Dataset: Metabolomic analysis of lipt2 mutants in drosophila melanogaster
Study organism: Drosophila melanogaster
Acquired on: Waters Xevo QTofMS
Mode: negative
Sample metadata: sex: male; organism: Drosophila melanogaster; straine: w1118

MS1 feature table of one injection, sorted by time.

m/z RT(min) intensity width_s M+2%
187.010 17.10 7.4e1 5 -
202.987 17.11 7.8e2 7 3
188.971 17.11 2.1e2 9 -
174.957 17.11 4.2e1 9 -
458.957 17.11 4.2e1 4 -
359.011 17.11 3.8e1 5 -
676.946 17.11 3.5e1 7 -
345.001 17.11 3.3e1 4 -
217.003 17.12 1.4e3 6 -
374.991 17.12 3.8e2 5 -
360.976 17.12 3.0e2 4 -
346.959 17.12 1.5e2 4 -
518.963 17.12 1.2e2 4 -
532.982 17.12 9.0e1 3 -
504.954 17.12 6.8e1 4 -
630.960 17.12 4.4e1 5 -
332.951 17.12 4.1e1 4 -
616.943 17.14 4.8e1 4 -
361.962 17.14 4.8e1 4 -
472.974 17.14 4.5e1 6 -
398.958 17.15 5.2e1 6 -
384.944 17.15 5.1e1 6 -
389.969 17.15 4.9e1 8 -
386.942 17.16 4.3e1 5 -
173.972 17.21 5.5e1 9 -
231.979 17.22 1.6e2 12 -
203.949 17.22 3.3e1 8 -
217.962 17.23 9.6e1 4 -
159.957 17.23 3.8e1 7 -
232.977 17.24 3.7e1 8 -
370.915 17.26 4.3e1 7 -
240.970 17.28 4.6e2 17 -
182.963 17.28 2.5e2 15 66
244.965 17.28 1.9e2 15 -
226.954 17.28 1.7e2 12 -
186.959 17.28 1.1e2 11 -
228.950 17.28 9.1e1 11 -
216.927 17.28 7.5e1 15 -
124.959 17.28 4.8e1 12 -
172.944 17.28 3.9e1 14 -
242.967 17.29 3.1e2 12 -
168.949 17.29 8.6e1 12 -
170.945 17.29 5.2e1 11 -
230.949 17.30 5.7e1 6 -
212.939 17.30 5.6e1 11 -
230.952 17.32 5.8e1 10 -
134.865 17.44 3.4e1 6 -
134.868 17.45 3.8e1 17 -
127.003 17.50 4.5e1 11 -
216.929 17.51 3.7e1 13 -
181.070 17.63 3.4e1 13 -
240.972 17.84 5.7e1 7 -
181.069 17.95 3.6e1 7 -
221.023 18.08 3.4e1 16 -
142.975 18.12 6.7e1 51 -
181.072 18.12 4.1e1 15 -
127.001 18.13 5.6e1 77 -
141.017 18.15 1.5e2 81 -
156.991 18.22 1.7e2 73 -
240.971 18.23 4.7e1 32 -
126.999 18.29 4.8e1 6 -
181.070 18.30 5.0e1 11 -
217.006 18.33 5.4e1 9 -
142.975 18.41 5.6e1 29 -
181.070 18.55 3.9e1 13 -
217.008 18.65 4.7e1 9 -
142.974 18.77 4.9e1 18 -
181.069 18.78 3.2e1 5 -
170.832 18.97 3.6e1 5 -
217.006 19.00 3.3e1 15 -
92.929 19.06 3.6e1 16 -
116.929 19.10 1.0e2 85 -
172.833 19.10 3.7e1 13 -
70.948 19.19 3.3e1 38 -
172.835 19.22 3.6e1 11 -
72.945 19.22 3.3e1 24 -
92.930 19.40 3.6e1 29 -
181.070 19.74 4.8e1 20 -
